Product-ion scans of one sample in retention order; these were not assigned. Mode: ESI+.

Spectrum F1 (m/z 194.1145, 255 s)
91.0537:5 102.9497:5 107.0479:33 134.9436:5 135.0434:100 136.0467:11 188.9118:4

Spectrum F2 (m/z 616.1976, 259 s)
128.9542:33 186.9523:27 291.9372:31 331.9623:40 353.0029:32 373.9854:37 393.9824:30 395.9587:26 414.9666:29 455.9868:56 475.9999:25 477.9999:42 540.0033:100 540.0537:35 557.1630:100 558.0256:37 558.1674:74 614.1820:40

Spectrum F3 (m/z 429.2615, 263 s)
99.9862:1 105.0701:2 120.0819:1 175.1119:1 185.0806:1 197.1384:2 204.1020:2 211.1506:1 215.0724:1 245.1638:1 311.7819:2 335.2283:1 353.2458:3 355.2508:1 372.2555:2 409.2056:3 427.2141:6 429.2613:100

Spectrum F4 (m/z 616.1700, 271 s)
169.1314:8 254.9548:9 267.1017:7 309.9473:8 314.1137:7 324.0056:6 398.9676:8 438.8567:8 476.0474:6 477.9911:11 520.0104:8 539.9987:11 555.1616:10 557.1664:72 558.1732:14 591.7524:7 614.1791:29 616.1736:100

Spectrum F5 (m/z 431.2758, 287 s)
90.9758:6 127.0337:6 133.0675:6 140.9445:7 152.0510:4 158.9057:6 192.9982:6 224.9437:5 254.0840:4 275.0970:4 294.9501:5 310.9329:5 333.1639:5 377.1960:4 393.2013:5 429.1825:4 429.2627:22 431.2792:100

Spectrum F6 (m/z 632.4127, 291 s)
337.2532:4 355.2629:100 356.2660:28 357.2668:7 373.2720:19 431.2746:23 432.2809:5 447.2427:17 448.2452:5 465.2523:37 466.2566:9 483.2611:8

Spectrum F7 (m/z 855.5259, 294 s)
80.9477:6 208.1242:6 431.2729:12 433.2830:8 447.2465:22 450.2846:5 453.2607:12 465.2542:81 466.2577:18 467.2581:6 468.2535:6 483.2642:14 484.2643:6 583.7837:5 637.4214:5 642.3878:5 702.3235:5 855.5282:100

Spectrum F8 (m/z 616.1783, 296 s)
154.0587:9 211.1420:22 248.9915:10 293.9407:9 449.2484:8 467.0370:8 471.2801:9 477.9803:18 483.2767:10 485.2639:9 505.2004:19 522.1877:12 540.0133:21 557.1625:52 558.0242:11 558.1719:14 614.1853:9 616.1767:100

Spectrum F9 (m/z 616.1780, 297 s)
86.0941:10 211.1470:10 230.2018:8 245.9464:10 356.2607:8 432.2795:8 447.2297:8 477.9881:12 485.1985:7 513.1551:8 528.1645:8 539.2521:8 540.0031:13 540.0360:11 557.1591:22 558.1696:18 614.1825:12 616.1773:100

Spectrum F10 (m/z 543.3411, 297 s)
124.0461:13 159.1206:10 230.2039:11 255.0618:10 260.1739:10 292.9788:15 312.9325:10 411.1452:10 422.1847:14 427.1931:10 447.2319:12 453.2555:15 458.3147:11 465.2457:36 466.2621:12 472.9367:15 505.2016:29 543.3376:100

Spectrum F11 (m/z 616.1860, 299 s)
207.1382:19 229.9811:34 247.9317:19 274.9311:19 331.9538:47 354.9544:22 415.9730:23 475.9962:52 477.9942:36 499.1760:19 517.9996:27 538.0112:28 539.9984:34 543.1487:19 557.1574:100 558.1595:43 572.1455:23 614.1845:24

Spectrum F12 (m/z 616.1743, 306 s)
209.0849:13 227.9614:14 275.0522:13 287.9518:12 316.9360:12 348.9068:13 367.9012:13 393.9698:25 415.9631:25 455.9889:13 499.0662:17 540.0103:39 557.1630:44 557.9315:11 558.0101:11 558.1669:31 572.1487:12 616.1745:100

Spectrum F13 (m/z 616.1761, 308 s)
182.0740:8 233.9386:5 240.8905:6 268.9855:5 396.2899:7 397.2955:8 448.6862:5 453.2514:6 457.9864:6 477.9832:6 498.1621:7 540.0124:13 557.1702:63 558.1665:13 559.1731:6 589.9722:6 614.1716:11 616.1770:100

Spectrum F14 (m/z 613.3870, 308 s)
80.9487:8 128.9486:8 165.0545:8 182.0782:16 201.1235:6 277.2025:6 297.2511:7 351.9756:6 359.2293:7 442.1151:7 470.8200:9 470.9887:12 555.1780:7 556.1620:7 557.1703:100 558.1627:43 578.3588:7 598.7471:7

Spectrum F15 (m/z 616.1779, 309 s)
158.9701:4 216.9194:4 289.9435:7 327.8825:3 331.9628:6 373.9641:4 412.8726:4 414.2972:5 415.3000:4 464.9867:5 540.0114:11 555.1719:7 557.1629:48 558.1656:26 559.1477:5 559.1749:7 588.5538:4 616.1791:100

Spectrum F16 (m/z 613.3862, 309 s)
158.9646:10 182.0810:11 189.0111:6 193.0984:7 213.1551:7 230.9319:8 239.1002:9 300.8237:7 320.8889:6 368.2879:6 498.1530:10 521.3658:7 528.1502:7 553.3728:6 557.1625:100 558.1143:6 558.1664:46 572.1580:8

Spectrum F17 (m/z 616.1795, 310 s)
455.9824:3 477.9960:4 498.1434:5 499.1537:3 539.9758:2 540.0326:2 544.1465:3 556.1581:2 557.1655:51 558.0245:3 558.1637:32 559.1642:5 573.1481:3 614.1835:9 616.1761:100

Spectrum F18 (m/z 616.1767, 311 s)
393.9725:3 498.1531:6 540.0049:3 543.1406:2 555.1740:3 556.1656:7 557.1638:59 558.1688:19 559.1640:5 572.1421:3 614.1703:10 616.1769:100

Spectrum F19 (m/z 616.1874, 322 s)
269.9331:5 455.9720:4 498.1514:12 540.0136:11 543.1429:6 555.1768:8 557.1680:100 558.1652:40 559.1706:6 572.1592:5 614.1785:15

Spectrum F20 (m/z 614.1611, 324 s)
498.1529:9 554.1542:5 555.1748:11 557.1642:100 558.1703:33 559.1648:8 601.1536:7

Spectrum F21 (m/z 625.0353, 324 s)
477.9884:5 540.0062:11 622.0291:100 623.0317:18

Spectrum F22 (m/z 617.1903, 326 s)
245.9355:8 289.9408:9 331.9551:9 393.9744:16 413.9754:12 415.9769:10 455.9890:26 457.9847:8 475.9915:18 477.9891:39 494.0041:7 498.1564:8 540.0031:70 557.1630:100 558.0145:34 558.1691:36 559.1721:8 614.1740:13

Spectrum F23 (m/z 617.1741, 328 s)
291.9348:8 329.9592:7 393.9706:16 411.9726:7 413.9743:8 415.9731:13 455.9874:16 475.9929:13 477.9864:38 478.9680:7 498.1502:8 540.0062:64 557.1637:100 558.0192:21 558.1699:37 559.1682:10 615.1914:8 617.1776:93

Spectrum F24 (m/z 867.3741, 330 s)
247.1611:5 391.2513:5 437.2061:4 453.1658:100 454.1704:24 455.1698:11 593.0306:4

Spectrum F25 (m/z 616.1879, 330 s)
204.9733:5 351.7731:4 437.1904:12 475.9969:5 477.9930:7 498.1548:12 499.1531:8 510.7264:4 540.0047:14 543.1544:6 557.1617:100 558.0222:6 558.1688:44 559.1708:14 572.1497:17 614.1796:32

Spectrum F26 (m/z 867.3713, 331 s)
128.9562:5 313.1888:4 453.1672:100 454.1681:31 455.1681:11

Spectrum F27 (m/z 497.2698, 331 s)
83.0590:30 107.9663:11 120.0424:8 124.9887:10 158.9607:9 216.8682:10 231.0624:8 236.8845:9 284.9395:9 295.0880:9 323.9687:9 326.2878:9 349.0543:9 401.2017:12 437.1916:100 438.1986:27 439.2032:36 453.2549:15

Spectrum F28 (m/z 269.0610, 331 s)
80.9445:6 85.1040:15 102.1267:7 135.0827:11 136.0836:24 171.1186:11 172.0597:15 184.2097:8 186.2231:100 189.1679:14 211.0599:6 216.8888:18 230.0343:13 236.0751:8

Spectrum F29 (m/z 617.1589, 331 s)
269.9371:10 333.9488:6 353.9541:7 393.9683:12 413.9818:7 415.9699:12 455.9899:7 475.9908:14 477.9922:21 498.1501:9 540.0066:61 556.1721:7 557.1639:100 558.0203:10 558.1662:43 559.1646:9 572.1545:9 614.1805:9

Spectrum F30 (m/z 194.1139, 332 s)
77.0346:7 87.0417:4 95.0487:15 98.0600:6 107.0482:82 108.0499:7 135.0439:100 136.0592:9 152.9499:6 166.0610:5 169.1324:5 170.9099:7

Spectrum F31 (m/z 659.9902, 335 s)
84.0458:6 128.9548:5 162.9185:5 244.9474:6 340.8994:5 381.1894:5 405.9977:6 437.1803:5 487.8974:7 522.8474:6 537.1475:5 557.1630:11 572.1697:6 587.1753:7 616.1763:100 617.1837:49 618.1520:7 656.1783:6

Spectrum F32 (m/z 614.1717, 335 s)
498.1462:6 555.1596:12 557.1146:6 557.1632:100 558.1680:44 559.1736:8 572.1547:12 573.1618:7

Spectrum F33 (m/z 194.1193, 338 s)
76.9277:6 96.0669:8 107.0486:21 108.0510:7 120.0731:9 131.0471:9 134.9220:4 134.9435:5 135.0432:100 136.0461:8 137.0876:9 146.8591:4 172.9157:8 175.0886:7 188.9243:8 194.1213:11

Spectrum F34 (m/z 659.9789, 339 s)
128.9533:9 210.0253:7 371.0721:8 395.2504:8 462.8057:9 483.1188:8 487.1829:8 524.7919:9 557.1600:32 558.1644:9 559.1248:8 570.1729:11 573.1533:10 616.1765:100 616.9321:12 617.1811:71 618.1823:30 632.1757:9

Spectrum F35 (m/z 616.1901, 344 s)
393.9709:6 477.9845:6 498.1536:4 540.0117:7 557.1639:100 558.1664:46 559.1742:13 572.1578:10 573.1523:7 614.1818:13

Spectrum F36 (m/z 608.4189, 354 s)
243.2126:5 357.2788:100 358.2816:35 359.2813:4 403.2661:5 412.2739:4 431.2484:12 432.2523:4 449.2589:23 450.2586:4 467.2698:18 468.2745:5

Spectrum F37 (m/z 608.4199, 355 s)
357.2784:100 358.2834:25 403.7657:4 412.2719:8 421.2738:4 431.2441:12 432.2545:4 449.2595:25 450.2593:6 467.2708:14

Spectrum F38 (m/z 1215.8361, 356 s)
431.2600:7 437.2622:22 823.5399:100 824.5421:50 825.5460:17 829.5549:47 830.5577:12

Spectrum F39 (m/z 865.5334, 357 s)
80.9473:17 260.1297:4 437.2600:12 438.2765:10 473.2415:100 474.2442:27 475.2398:39 476.2370:9 668.1589:4 823.5223:5 825.5446:4 831.1937:4

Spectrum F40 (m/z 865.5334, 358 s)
80.9464:12 431.2492:5 437.2655:29 438.2723:4 473.2375:100 474.2463:28 475.2419:21 476.2607:4 819.7131:5

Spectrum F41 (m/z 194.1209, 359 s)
91.0508:5 95.0871:5 107.0482:33 121.0808:5 126.0774:7 135.0439:100 140.9523:6 153.0633:5

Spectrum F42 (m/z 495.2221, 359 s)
80.9357:9 84.0828:11 90.9748:11 129.1095:14 173.9991:8 188.9266:8 221.0606:10 323.1323:11 397.2086:14 419.2511:10 431.2273:11 437.2296:20 437.2645:100 438.2671:31 449.1850:10 449.2483:12 453.2631:8 495.2227:10

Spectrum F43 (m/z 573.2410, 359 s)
128.9544:7 143.9645:10 171.9870:9 178.9948:8 212.0854:8 229.8953:7 261.1954:7 303.9592:8 437.2696:100 438.2724:32 456.8394:6 505.2603:28 506.2588:12 512.1992:6 531.1570:6 546.8095:6 553.1873:7 571.2823:7

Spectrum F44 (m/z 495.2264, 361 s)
220.9289:9 225.9362:10 237.1134:11 255.0104:10 262.9894:9 271.0250:11 301.0692:9 302.8270:7 312.9148:8 325.0728:10 373.0855:8 437.2665:100 438.2729:14 453.2617:7 455.2795:9 465.2008:6 467.2729:9 478.2830:8

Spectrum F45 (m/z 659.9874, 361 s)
168.9348:4 308.8933:5 461.9531:5 543.1426:6 557.1016:4 557.1669:36 558.1793:5 559.1580:4 613.0995:4 616.1772:100 616.9089:4 617.0919:4 617.1786:60 618.1860:19 632.1698:8 633.1717:6

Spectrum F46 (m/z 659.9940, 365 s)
180.0687:4 557.1624:30 558.1702:9 596.0103:4 616.1768:100 617.1823:49 618.1805:17

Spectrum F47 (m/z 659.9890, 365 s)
158.9695:4 200.9524:4 557.1610:16 558.1635:14 616.1763:100 617.1790:58 618.1841:9

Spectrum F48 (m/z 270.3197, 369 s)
100.0736:10 107.0654:10 116.0694:5 118.9874:10 140.0846:12 184.2067:9 186.2228:21 226.1019:6 254.2487:4 270.3165:100

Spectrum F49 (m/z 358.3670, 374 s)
81.0712:10 96.9957:10 105.0366:18 105.0680:17 109.0178:11 109.0998:11 117.0678:18 147.0509:10 149.1297:11 165.0729:11 183.1052:11 212.1502:13 216.1870:10 224.1694:14 247.1690:11 261.1821:10 340.3542:19 358.3718:100

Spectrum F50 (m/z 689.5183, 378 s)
128.9528:7 221.0225:6 233.0188:5 245.1246:7 322.8165:5 336.8954:5 385.1230:8 514.1110:5 529.1360:7 554.1548:6 584.8331:7 590.1597:7 616.1797:18 618.1718:8 632.1456:5 646.1074:6 648.1562:5 689.5191:100

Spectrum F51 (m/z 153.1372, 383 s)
96.0783:6 98.0820:13 107.0421:5 112.1013:8 125.1096:21 136.0328:7 137.0901:9 153.1388:100

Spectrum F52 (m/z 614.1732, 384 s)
555.1641:6 557.1626:100 558.1651:35 559.1638:6 614.1806:18

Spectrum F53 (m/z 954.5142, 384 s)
120.9859:5 128.9540:8 158.9647:10 226.9554:12 259.9815:8 264.9344:8 326.9142:10 565.2057:6 598.8751:9 614.1870:6 614.8049:6 615.1988:9 616.1765:100 617.1038:5 617.1799:27 618.1730:8 662.9063:5 945.1724:6

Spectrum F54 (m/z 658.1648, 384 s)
557.1611:29 558.1783:9 616.1746:100 617.1782:45 618.1843:5

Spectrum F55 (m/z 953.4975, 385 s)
175.0309:8 226.9525:8 336.9307:10 421.2212:7 437.1997:8 485.0696:9 547.2350:9 614.1508:9 615.1790:8 616.1708:100 617.1789:61 618.1271:8 618.1789:41 634.1978:12 672.7130:7 855.2784:7 887.0072:12 950.4152:9

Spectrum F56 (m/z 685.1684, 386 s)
216.9241:11 269.8818:9 498.1396:11 521.1375:100 522.1449:23 523.1279:11 550.1818:11 552.1514:9 579.1500:13 594.1728:37 595.1666:14 608.1528:9 612.1863:10 638.1567:20 639.1627:15 654.1696:12 656.1716:60 657.1743:20

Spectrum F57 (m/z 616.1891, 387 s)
498.1532:8 499.1529:5 555.1640:8 556.1766:5 557.1636:100 558.1672:49 559.1671:7 614.1851:10

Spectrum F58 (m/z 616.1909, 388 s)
498.1479:6 555.1658:6 557.1635:100 558.1657:44 559.1689:7 614.1801:14

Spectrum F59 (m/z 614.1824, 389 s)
498.1532:8 555.1678:9 557.1627:100 558.1667:40 614.1816:18

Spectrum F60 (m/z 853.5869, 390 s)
165.0395:12 185.0757:9 200.9488:27 219.0965:10 306.9124:15 310.9254:20 362.9143:9 378.8385:15 380.9444:10 446.9030:13 514.8810:9 519.0711:9 582.8713:10 629.7218:11 652.9143:10 719.4462:9 729.1256:10 853.5869:100

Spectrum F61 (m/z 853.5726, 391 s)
90.9764:35 106.9686:32 128.9513:29 226.9514:28 316.1961:30 348.0002:34 378.9105:100 388.1125:29 398.8167:30 415.2763:27 514.8120:27 514.9112:53 606.9661:33 617.1765:28 663.1588:33 669.6230:29 712.3807:28 776.2341:40

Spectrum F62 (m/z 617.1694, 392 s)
477.9954:5 498.1540:7 540.0051:11 555.1701:4 557.1653:100 558.1662:39 559.1700:8 614.1824:14 615.1863:6 617.1775:95

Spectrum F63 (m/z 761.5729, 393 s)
81.0699:9 158.9610:9 200.9454:7 216.9207:13 290.8634:10 352.8329:10 377.2521:9 378.2511:9 472.9128:12 498.1735:13 563.2672:9 678.1407:7 680.1938:15 691.0978:9 692.5292:10 739.1316:8 759.4468:15 761.5655:100

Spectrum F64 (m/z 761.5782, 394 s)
90.9775:11 148.9503:9 165.0870:10 226.9550:22 286.9774:9 317.2094:10 324.2526:9 420.8899:12 431.2824:9 452.8018:9 463.9886:14 496.2070:10 520.3453:10 570.8641:10 576.0101:9 618.5446:9 678.1512:11 761.5722:100

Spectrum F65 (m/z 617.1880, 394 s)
498.1515:6 540.0070:9 555.1696:5 557.1639:100 558.1663:33 559.1739:10 614.1857:5 615.1727:4 617.1794:87

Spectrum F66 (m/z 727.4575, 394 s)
205.0432:8 216.9186:7 233.1180:8 252.8737:9 253.8764:8 254.8737:8 320.8617:15 375.2270:8 388.8508:8 487.2182:9 506.7772:8 521.2650:9 540.8199:7 543.1578:7 657.2719:7 658.0335:8 683.1358:8 727.4569:100

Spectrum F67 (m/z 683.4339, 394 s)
190.9379:9 315.1860:10 355.0717:11 414.8003:9 521.1435:65 522.1545:27 539.1377:18 592.1605:10 594.1708:54 595.1707:24 612.1686:15 616.1659:17 627.1502:15 638.1592:15 654.1764:11 656.1715:36 657.1862:15 683.4356:100

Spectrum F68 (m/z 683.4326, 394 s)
184.8884:7 343.0959:5 345.2291:5 446.9175:6 521.1378:35 522.1465:30 540.1562:5 550.1645:7 552.1574:5 594.1652:8 595.1998:8 612.1686:7 626.1470:7 638.1521:5 639.1663:5 656.1660:18 657.1721:7 683.4344:100

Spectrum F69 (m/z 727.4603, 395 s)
89.9698:11 128.9504:17 226.9499:13 253.8808:13 294.8719:15 348.8985:11 414.7834:15 416.9438:11 438.1750:11 442.8460:13 456.8252:14 522.1266:14 576.1193:11 593.1486:12 678.1431:22 702.1465:11 706.7177:11 727.4620:100

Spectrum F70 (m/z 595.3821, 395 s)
90.9749:4 164.9312:4 184.8841:13 189.0165:4 226.9505:4 252.8787:15 270.8894:6 281.0475:4 310.3137:4 320.8618:5 333.1396:6 348.8083:5 446.8947:4 484.7316:4 509.2648:7 551.2136:4 579.5042:4 595.3815:100

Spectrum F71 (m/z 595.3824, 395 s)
112.0508:5 119.0868:6 128.9511:8 179.0698:5 182.8988:5 184.8893:7 200.9498:5 238.1112:6 252.8752:22 293.9071:5 311.2880:6 332.9275:5 355.1308:5 453.2546:5 469.2421:5 485.0689:5 592.3917:5 595.3807:100

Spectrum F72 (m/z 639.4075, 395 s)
140.0396:7 175.0363:5 200.9548:9 210.1868:6 254.2376:6 297.1784:6 301.1700:5 305.9030:6 337.1478:7 345.9875:8 412.2068:5 447.7718:6 579.1412:5 579.3301:6 582.3588:8 620.3517:6 636.4073:6 639.4071:100

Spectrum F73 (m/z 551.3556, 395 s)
101.0194:9 104.0113:9 149.0179:11 156.0787:9 201.1077:9 245.0246:12 271.2091:9 289.1115:15 291.1576:9 298.0878:9 345.2383:19 415.2760:9 422.9020:8 425.2203:9 437.3296:10 465.2418:9 548.8792:9 551.3549:100

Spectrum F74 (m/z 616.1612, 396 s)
498.1535:4 499.1577:5 543.1504:5 555.1739:8 557.1625:100 558.1643:41 559.1663:6 614.1777:11

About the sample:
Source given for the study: multiple bacteria species
Acquired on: maXis
Extract: methanol
Material: bacterial culture
Medium: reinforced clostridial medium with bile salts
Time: 72 h anaerobic incubation
Method: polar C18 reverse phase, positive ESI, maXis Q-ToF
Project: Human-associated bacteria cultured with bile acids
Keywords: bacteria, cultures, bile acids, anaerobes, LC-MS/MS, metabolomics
